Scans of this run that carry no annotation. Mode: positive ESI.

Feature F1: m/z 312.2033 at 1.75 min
98.0596 7
99.0530 9
130.0618 6
130.1563 9
154.0776 6
163.0499 6
169.1365 22
185.0969 5
190.0640 7
213.1236 100
214.1229 10
218.1585 6
231.1306 9
283.1181 8

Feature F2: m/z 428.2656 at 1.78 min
86.0972 22
112.0718 8
130.0545 11
139.1187 9
147.0750 15
155.0523 8
157.1387 21
165.1073 12
197.1231 12
211.1455 8
215.1376 9
217.1166 16
233.0693 14
244.1330 100
245.1374 15
247.0554 10
253.1640 9
366.4080 13

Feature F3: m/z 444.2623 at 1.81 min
70.0678 7
84.0484 4
86.0972 10
116.0744 4
128.1065 4
130.0531 6
136.0711 4
147.0764 55
169.1350 7
173.1285 26
197.1284 4
201.1263 7
215.1333 5
227.1030 15
230.1132 35
231.1012 4
244.1301 100
245.1280 11

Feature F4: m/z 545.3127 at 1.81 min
119.0839 15
159.0701 4
195.0806 11
199.1101 5
200.1083 5
202.1212 18
213.0933 11
215.1399 100
225.0810 5
230.1136 47
231.1155 9
253.0726 5
287.1374 4
314.1280 5
316.1905 25
331.1634 14
372.0909 5
410.2036 5

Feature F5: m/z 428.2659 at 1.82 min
70.0640 8
86.0972 6
116.0744 4
130.0472 7
147.0763 34
149.1101 4
153.1059 5
157.1379 12
169.1365 7
183.1625 5
186.1302 4
217.1201 8
223.0528 5
227.1040 16
233.0921 4
244.1316 100
245.1355 24
279.0891 5

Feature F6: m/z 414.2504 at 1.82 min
70.0678 22
116.0721 9
130.0526 20
147.0788 52
188.0745 7
190.0991 6
199.1470 13
200.1414 7
213.1208 42
221.1675 9
227.1073 25
234.1443 7
237.1088 8
244.1340 100
245.1270 8
292.1114 7
318.6713 10
364.1176 7

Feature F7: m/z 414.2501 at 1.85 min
70.0677 8
86.0971 4
130.0529 7
143.1179 12
147.0769 49
148.0820 4
198.1264 3
213.1250 16
214.1225 3
227.1044 13
244.1319 100
245.1336 13
246.1299 4

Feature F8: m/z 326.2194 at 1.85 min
70.0706 20
87.0994 10
120.0493 10
137.0066 10
144.0863 9
146.0284 8
179.1190 7
183.1335 9
195.0789 10
203.1098 9
211.1036 8
213.1220 100
214.1246 23
220.1019 9
229.1474 20
251.0990 8
255.0841 9
276.0836 7

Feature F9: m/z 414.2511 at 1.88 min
70.0685 12
86.0979 11
116.0690 4
130.0487 12
143.1169 22
147.0771 42
148.0715 4
171.1209 6
199.1445 4
213.1230 33
214.1240 10
226.1113 3
227.1040 17
229.1596 3
244.1308 100
245.1378 17
246.1345 4
247.1255 4

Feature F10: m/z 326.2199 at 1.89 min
84.0807 8
85.0360 7
87.0995 8
136.0440 9
139.0886 10
158.0588 8
178.0034 10
182.0829 8
185.1663 8
190.0342 11
200.0693 9
213.1235 100
214.1241 24
215.1436 11
255.1455 8
261.1194 8
267.0404 8
276.1686 9

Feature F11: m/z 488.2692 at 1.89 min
120.0854 32
147.0792 20
171.0797 9
182.0424 27
199.0698 12
211.1455 11
217.1351 53
221.0753 13
229.1552 75
230.1626 8
244.1325 100
245.1261 11
247.1335 9
258.1160 10
318.1171 8
341.1829 46
342.1834 14
427.2206 12

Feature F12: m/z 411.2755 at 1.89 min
70.0678 5
116.0703 10
130.0501 9
143.1266 9
147.0769 17
168.0854 5
170.0413 5
171.1482 10
185.0969 7
199.1458 5
213.1252 100
214.1254 19
233.1019 7
244.1311 31
265.1480 8
330.2904 7
359.2206 5
367.1892 6

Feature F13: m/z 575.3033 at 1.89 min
120.0821 22
147.1166 11
195.1270 9
212.1284 9
217.1330 57
218.1350 11
226.1159 34
227.1239 26
244.1360 9
245.1309 28
259.1624 9
323.1629 9
331.1628 29
342.1843 13
346.1851 9
410.2136 9
428.2144 100
429.2186 28

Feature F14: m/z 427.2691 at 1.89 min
70.0678 12
141.1407 12
182.1345 11
183.1448 18
184.1183 10
211.1463 16
212.1359 10
215.1469 25
216.1109 12
217.1185 100
218.1208 19
244.1386 10
285.0088 12
297.1003 10
314.1743 29
315.1719 26
327.1471 13
356.2549 16

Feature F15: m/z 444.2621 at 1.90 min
70.0658 13
85.0889 8
86.0953 17
143.1240 9
147.0771 31
173.1322 13
174.1383 11
184.1097 8
185.1649 11
196.0596 7
199.1040 24
212.1191 10
213.1046 7
227.1161 14
231.1011 20
244.1294 100
245.1270 17
305.1190 10

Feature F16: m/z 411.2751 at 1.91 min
70.0682 11
72.0827 3
171.1492 11
203.1011 3
213.1248 100
214.1309 9

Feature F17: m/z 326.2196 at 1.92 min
85.0654 8
98.0597 16
116.0607 8
146.0204 15
182.0486 8
183.1444 15
184.1251 7
185.1664 8
190.0290 11
199.1059 7
209.0960 7
211.1364 9
213.1244 100
215.1319 10
226.1001 7
229.1548 13
255.1412 10
321.1943 15

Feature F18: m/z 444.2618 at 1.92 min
70.0658 8
84.0457 8
120.0845 12
131.0523 7
135.0517 6
147.0776 18
169.1449 9
173.1338 20
187.0839 8
194.1544 6
197.1280 7
202.1157 8
215.1420 8
227.1136 14
231.0981 17
244.1285 100
246.1147 8
248.7516 8

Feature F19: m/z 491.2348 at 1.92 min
120.0841 22
147.0788 10
171.0780 8
182.0482 44
183.1510 8
199.0707 16
217.1346 22
218.1398 12
221.0577 10
227.0979 11
229.1570 100
230.1571 16
244.1323 42
245.1278 14
246.0486 10
262.1469 8
341.1849 29
342.1740 9

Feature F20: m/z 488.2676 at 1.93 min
70.0679 29
130.0546 17
132.1051 13
147.0803 23
164.0363 14
182.0470 18
217.1322 57
227.1049 14
229.1560 95
244.1330 53
245.1316 16
276.1052 13
304.1350 12
340.1869 12
341.1839 100
342.1850 17
384.1258 12
417.9962 12

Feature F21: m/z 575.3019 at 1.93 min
70.0709 10
101.0741 10
126.0690 10
188.1096 9
198.1247 12
200.1264 10
216.1219 11
217.1341 59
218.0739 10
226.1213 25
234.1055 13
244.1336 22
245.1296 41
314.1478 13
323.1721 20
331.1681 49
428.2121 100
429.2158 42

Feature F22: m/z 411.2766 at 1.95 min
70.0669 7
72.0830 5
116.0719 15
171.1486 10
213.1246 100
214.1284 13

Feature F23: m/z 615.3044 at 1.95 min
129.1039 5
150.0590 7
181.0996 3
195.1086 3
205.0952 3
209.0924 8
222.1216 7
227.1012 4
240.1345 9
247.1121 100
248.1150 13
286.1433 6
351.1705 11
358.1422 6
369.1775 23
370.1802 4

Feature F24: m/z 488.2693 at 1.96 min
84.0457 10
120.0841 36
147.0797 26
166.0834 10
196.0954 9
215.1376 11
217.1378 44
219.1482 11
229.1617 22
244.1287 100
245.1326 47
248.1086 9
258.1169 10
261.0849 10
263.1723 9
341.1781 63
343.1761 13
428.1039 10

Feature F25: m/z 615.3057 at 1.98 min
129.1071 15
139.0889 16
150.0537 9
181.1002 14
214.0922 11
222.1297 10
240.1336 16
247.1130 100
248.1181 17
249.1090 11
250.1210 9
323.1710 9
351.1635 28
352.1574 12
368.1625 10
369.1765 32
376.1540 11
615.2986 13

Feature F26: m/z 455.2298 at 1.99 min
70.0689 7
84.0497 6
116.0609 6
118.0884 6
155.0844 6
167.0876 8
181.0971 21
195.0748 14
211.1343 13
213.0861 11
215.1416 100
216.1447 22
225.1334 10
232.0623 7
241.0883 10
243.1343 8
340.2345 10
380.6737 8

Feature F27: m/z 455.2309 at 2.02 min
70.0673 9
84.0454 15
129.0690 4
167.0868 8
169.1383 5
170.1432 3
181.0968 5
195.0782 12
213.0863 8
215.1386 100
216.1507 5
292.1349 3

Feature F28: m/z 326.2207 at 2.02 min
70.0669 7
71.0690 5
72.0881 3
86.0984 14
110.0768 5
116.0741 17
185.1654 12
190.0344 10
208.1048 4
213.1259 100
214.1279 10
227.1074 3
228.1364 4
229.1522 11
230.1405 4
240.1351 5
249.1135 3
265.1481 3

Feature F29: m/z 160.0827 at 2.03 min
95.0506 29
115.0535 16
116.0607 20
117.0585 100
118.0674 15
120.0495 15
130.0723 20
132.0790 31
144.0482 16
145.0504 37

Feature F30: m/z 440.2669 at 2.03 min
86.0972 17
125.0732 16
167.0845 17
169.1340 17
171.0759 16
172.0837 13
183.1545 29
184.1105 24
195.0814 28
196.0589 20
211.1455 44
212.1051 100
213.1063 26
227.1058 17
229.1561 63
230.1176 34
326.2010 19
327.1707 44

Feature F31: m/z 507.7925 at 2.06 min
70.0678 22
110.0719 29
181.0977 20
217.1186 100
235.1110 23
238.1129 21
249.0952 23
266.1324 17
314.1768 51
327.1582 19
328.1797 22
344.1816 23
345.1724 26
346.1532 41
363.1799 25
446.2090 16
474.2009 26
491.2321 21

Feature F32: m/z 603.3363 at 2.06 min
130.0524 3
136.0781 11
147.0789 23
169.1349 9
197.1285 16
227.1083 11
233.1322 4
244.1329 100
245.1323 14
261.1259 8
360.1921 7
361.2045 3
407.1952 9
457.2513 4
504.2447 8

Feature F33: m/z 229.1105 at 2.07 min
70.0731 6
120.0145 6
125.0718 44
126.0731 9
130.0618 6
135.0590 9
148.0458 8
153.1054 6
158.0188 8
163.1231 8
181.0981 100
182.1062 13
184.0664 6
199.0878 7
212.0634 19
213.0670 6
227.1074 6

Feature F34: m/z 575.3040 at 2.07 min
120.0844 12
167.1200 17
195.1147 17
198.1214 21
214.1197 14
215.1480 15
216.1029 22
217.1357 76
218.1362 19
226.1191 35
227.1266 17
230.1192 21
245.1292 41
246.1279 16
312.1763 12
331.1609 100
428.2141 76
429.2047 21

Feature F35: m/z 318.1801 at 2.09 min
70.0681 23
84.0807 17
102.0930 12
120.0822 18
125.0726 23
130.0616 19
153.1037 27
181.0991 12
227.1186 37
228.1230 11
244.1651 29
254.1309 10
255.1187 18
282.1643 15
283.1360 17
300.1701 100
301.1740 14
316.1172 11

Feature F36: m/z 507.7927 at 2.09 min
110.0739 20
155.0952 25
181.1013 15
191.0794 16
217.1192 100
218.1229 24
235.1235 18
237.1177 18
246.1145 17
266.1299 44
314.1712 65
339.2026 16
345.1663 28
346.1561 20
363.1803 52
474.2086 37
476.2538 16
491.2307 16

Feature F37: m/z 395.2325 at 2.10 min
110.0758 51
121.0852 12
139.0585 9
155.0941 71
167.1199 15
176.0858 14
183.1476 10
217.1156 37
221.1049 16
222.1209 9
226.1355 10
249.0969 32
250.1379 10
266.1246 100
267.1300 10
314.1744 9
328.1298 10
363.1807 14

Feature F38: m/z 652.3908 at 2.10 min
180.1146 4
181.0960 6
195.1107 3
208.1087 13
209.0926 7
211.1452 6
217.1195 20
218.1209 4
226.1179 4
276.1710 5
314.1716 100
315.1754 16
321.1905 7
322.1792 8
323.1775 5
339.2009 21
427.2559 4
634.3558 10

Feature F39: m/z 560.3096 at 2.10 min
86.0981 5
168.0706 5
169.0964 5
199.1075 8
201.0867 3
203.1044 50
204.1091 14
211.1425 4
217.1186 100
218.1202 10
229.1561 4
231.0984 62
232.1003 5
245.1185 10
253.1741 4
263.1357 4
327.1585 3
330.2060 7

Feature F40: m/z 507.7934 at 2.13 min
110.0734 24
155.0945 25
191.0817 28
208.1068 20
217.1195 100
235.1198 25
237.1142 20
266.1280 53
300.1483 16
314.1730 57
327.1609 17
328.1781 16
345.1669 26
346.1529 22
363.1798 42
446.2206 15
473.2246 20
474.2097 37

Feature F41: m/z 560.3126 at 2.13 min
70.0683 3
86.0972 8
140.0711 4
185.0916 4
203.1042 36
204.1051 4
217.1193 100
218.1215 16
231.0981 47
245.1151 4

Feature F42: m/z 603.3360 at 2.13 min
136.0744 8
147.0735 9
169.1336 11
197.1278 17
198.1293 4
217.1159 4
227.0997 4
233.1304 11
244.1298 100
245.1344 7
246.1286 3
261.1251 8
326.1723 5
360.1918 6
407.1852 5
504.2447 6

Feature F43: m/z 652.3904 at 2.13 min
180.1080 4
181.0969 12
195.1097 5
208.1060 11
217.1211 31
218.1175 5
226.1170 5
276.1676 3
296.1570 3
314.1737 100
315.1753 9
321.1918 10
322.1768 11
339.2032 14
391.2306 5
419.2444 3
427.2508 8
634.3514 10

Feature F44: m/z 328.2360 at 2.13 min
70.0670 30
72.0826 11
84.0464 13
169.1330 13
181.0994 13
183.1466 25
185.1747 11
208.1090 13
209.1016 13
213.1198 15
215.1419 48
226.1188 11
229.1541 100
230.1563 10
256.1541 9
276.1711 9
290.1535 8
295.8597 8

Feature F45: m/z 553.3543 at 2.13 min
70.0677 4
130.0465 4
147.0764 24
167.0785 5
169.1335 4
183.1505 16
184.1090 5
196.0593 5
197.1308 5
211.1435 18
212.1052 23
227.0998 6
229.1526 5
230.1157 9
244.1297 100
245.1320 13
310.2098 5
327.1638 6

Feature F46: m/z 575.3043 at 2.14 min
121.0814 22
165.1043 16
198.1246 46
215.1333 21
216.0975 23
217.0674 18
217.1372 42
226.1172 62
234.1050 22
244.1289 23
245.1307 56
246.1304 16
267.0713 18
313.1425 23
314.1405 39
331.1631 81
411.6990 17
428.2161 100

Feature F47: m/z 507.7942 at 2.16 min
110.0739 26
155.0892 21
181.0989 24
195.1129 21
208.1104 19
209.0878 19
217.1206 100
235.1168 26
249.1024 28
266.1292 19
314.1726 59
315.1732 18
345.1678 23
346.1508 22
363.1780 30
473.2178 15
474.2100 35
475.2143 20

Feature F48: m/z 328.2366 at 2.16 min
70.0643 12
72.0846 7
98.0658 5
116.0712 9
137.0811 5
153.1101 5
169.1340 9
180.0499 5
181.0948 8
183.1538 12
190.0374 6
208.1090 7
215.1398 56
216.1429 7
217.1387 6
229.1570 100
289.1554 5
322.1736 5

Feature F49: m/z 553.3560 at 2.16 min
147.0767 13
169.1346 3
183.1513 8
211.1427 20
227.1037 8
229.1531 4
244.1299 100
245.1311 8
310.2115 5
343.1974 6

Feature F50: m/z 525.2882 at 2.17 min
70.0663 6
86.0964 4
115.0854 4
130.0526 4
147.0781 23
215.1372 3
226.1165 4
227.1012 12
244.1297 100
245.1303 11
314.1668 5

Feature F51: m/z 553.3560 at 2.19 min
70.0684 3
147.0780 12
169.1344 4
183.1493 11
211.1451 27
227.1049 6
244.1311 100
245.1344 10
310.2132 3
343.1978 3

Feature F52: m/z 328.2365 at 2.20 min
70.0668 15
86.0959 10
116.0738 5
169.1367 4
183.1581 4
215.1404 100
216.1409 5
229.1556 12
230.1493 3

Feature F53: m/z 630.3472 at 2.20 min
129.1075 4
147.0781 12
217.1316 3
227.1066 6
240.1359 4
244.1305 100
245.1307 16
337.1891 3
359.2040 4
369.1953 5
387.2056 7
391.1980 8
484.2545 4

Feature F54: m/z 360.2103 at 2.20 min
70.0695 12
86.0997 16
104.0561 19
116.0744 8
120.0791 8
125.0661 9
132.1051 15
156.1096 10
158.0108 8
165.0582 10
179.1447 8
182.0915 8
213.1257 14
227.1266 10
229.1555 100
230.1609 9
272.1160 8
291.1428 9

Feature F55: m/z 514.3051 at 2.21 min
70.0687 15
127.0885 20
155.0828 53
169.1365 16
187.0750 13
197.1286 26
243.1355 24
244.1279 16
256.1309 20
261.1449 12
284.1239 100
285.1306 19
302.1378 18
318.1693 28
369.2125 10
383.2031 14
415.2191 89
416.2284 14

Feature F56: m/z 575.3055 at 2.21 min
115.0877 8
120.0837 26
198.1177 14
216.1021 20
217.1325 48
226.1211 16
229.1222 10
234.1100 9
244.1319 20
245.1337 53
266.1142 8
314.1361 10
323.1775 9
331.1623 32
332.1747 10
428.2133 100
429.2189 16
447.2622 27

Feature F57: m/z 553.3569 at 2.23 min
147.0774 13
169.1348 3
183.1502 14
211.1452 22
212.1454 3
227.1042 5
244.1315 100
245.1338 11
310.2156 3

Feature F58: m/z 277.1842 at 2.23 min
70.0690 34
84.0467 80
85.0714 7
86.0978 35
98.0607 9
115.0875 20
130.0494 17
137.0706 8
147.0761 13
169.1344 64
183.1506 100
197.1294 10
211.1463 27
212.1507 10
227.1026 17
244.1349 26
245.1358 7
264.2073 19

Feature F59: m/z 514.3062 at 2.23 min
70.0679 8
155.0830 57
169.1365 20
187.0724 25
197.1293 30
243.1374 31
254.1512 10
256.1258 13
261.1456 17
284.1260 100
285.1253 13
302.1356 22
318.1646 13
383.1946 8
397.2078 11
401.2098 10
415.2192 89
416.2178 9

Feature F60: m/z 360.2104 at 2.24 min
70.0679 12
104.0498 4
116.0677 5
120.0845 8
147.0395 3
181.1021 7
183.1461 5
188.0748 3
212.1101 5
213.0952 6
217.1344 11
229.1557 100
230.1544 7
247.1070 9
263.1403 5
312.1852 4
348.0143 4

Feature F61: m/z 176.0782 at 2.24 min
92.0495 4
93.0572 6
103.0526 4
120.0440 10
130.0688 27
133.0519 3
134.0628 6
158.0626 13
159.0700 100
160.0764 8
161.0733 4

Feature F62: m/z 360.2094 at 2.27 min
70.0663 6
104.0541 8
135.0887 3
171.1319 3
181.0975 10
183.1457 3
201.1090 5
229.1555 100
230.1588 13
247.1156 3
312.2076 3

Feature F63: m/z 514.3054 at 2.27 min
132.1015 17
155.0826 22
159.0776 30
169.1354 20
187.0760 19
197.1285 27
229.1563 56
243.1352 32
254.1468 15
256.1273 25
284.1220 78
296.8808 13
302.1451 16
318.1612 15
368.2284 16
383.1983 14
397.2096 15
415.2165 100

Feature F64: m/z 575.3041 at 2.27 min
120.0816 17
126.0589 15
216.0952 19
217.1346 61
226.1179 47
227.1178 9
229.1581 15
230.1143 11
234.1085 17
245.1287 52
313.1576 9
314.1314 10
323.1704 13
331.1605 43
332.1627 11
393.2235 8
428.2146 100
429.2097 21

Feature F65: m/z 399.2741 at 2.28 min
70.0678 18
120.0914 3
143.1216 7
155.0920 7
171.0989 3
180.1102 4
183.1510 8
226.1192 4
229.1552 100
230.1611 10
251.1095 4
273.1054 3
301.1130 4
309.1293 3
313.0980 5
341.1398 3
341.7169 4
383.2018 4

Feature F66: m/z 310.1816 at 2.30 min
70.0673 54
71.0691 9
80.0568 12
84.0790 10
99.0596 8
104.0534 22
120.0823 16
129.1019 9
130.0860 24
147.1113 23
153.1015 11
181.1040 10
217.1365 32
218.1306 11
226.1542 13
227.1174 9
244.1670 100
245.1431 10

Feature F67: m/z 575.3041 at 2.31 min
70.0659 8
120.0824 29
126.0590 8
198.1195 11
216.0961 8
217.1355 81
218.1387 16
223.1580 7
226.1214 41
234.1097 17
245.1308 25
246.1407 8
251.1472 6
314.1591 10
331.1624 54
332.1688 8
428.2121 100
429.2217 10

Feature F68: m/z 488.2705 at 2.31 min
70.0657 14
116.0883 8
120.0831 41
147.0795 19
195.1126 15
211.1430 19
215.1379 11
217.1353 79
218.1401 24
227.0994 9
228.0971 12
233.1321 8
244.1306 88
245.1268 32
301.8438 7
341.1824 100
342.1857 11
343.1861 9

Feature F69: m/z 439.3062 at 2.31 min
70.0679 11
116.0782 14
183.1513 88
197.1604 11
200.1411 12
203.1013 16
211.1447 61
212.1428 21
213.1235 44
214.0734 10
217.1255 26
225.1142 10
229.1577 100
230.1590 26
244.1689 18
326.2116 65
327.2168 17
361.2415 12

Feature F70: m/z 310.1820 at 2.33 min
70.0685 52
84.0843 29
120.0821 30
129.1008 18
130.0897 30
147.1161 33
148.1163 8
179.1030 7
180.0939 8
181.0960 14
209.1308 12
217.1369 40
218.1407 10
226.1620 21
227.1607 12
244.1673 100
245.1667 22
300.1711 19

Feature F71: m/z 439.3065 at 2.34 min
70.0714 20
71.0693 10
98.0980 12
110.0773 11
183.1479 73
195.1157 15
200.1424 12
203.0705 11
209.1415 10
211.1424 99
213.1218 33
229.1563 100
284.1393 10
289.0056 11
326.2098 74
327.2131 19
340.1884 11
363.9250 15

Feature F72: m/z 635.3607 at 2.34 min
82.0654 4
183.1456 4
199.1107 6
217.1189 32
218.1235 8
229.1440 8
278.1503 4
294.1822 5
296.1585 7
312.1527 5
314.1731 100
315.1768 20
341.1816 12
342.1776 4
360.1835 7
419.2333 4
427.2539 4
488.2838 5

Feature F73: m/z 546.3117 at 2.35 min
70.0682 12
101.0682 6
116.0750 9
136.0761 14
143.1204 10
171.1160 8
217.1035 6
229.1564 12
233.1288 100
234.1313 15
245.1315 8
261.1263 78
262.1303 14
268.1713 11
279.1399 19
283.1624 7
302.1472 11
376.1816 17

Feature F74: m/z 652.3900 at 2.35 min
181.0960 7
208.1106 16
209.1118 7
217.1221 19
226.1094 8
276.1744 10
314.1725 100
315.1780 7
321.1892 8
322.1811 11
323.1746 5
339.2043 22
340.2028 8
391.2360 6
427.2583 9
428.2751 6
634.3640 6
635.3824 6

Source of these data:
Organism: Pseudomonas aeruginosa
Instrument: microTOF LC
Sample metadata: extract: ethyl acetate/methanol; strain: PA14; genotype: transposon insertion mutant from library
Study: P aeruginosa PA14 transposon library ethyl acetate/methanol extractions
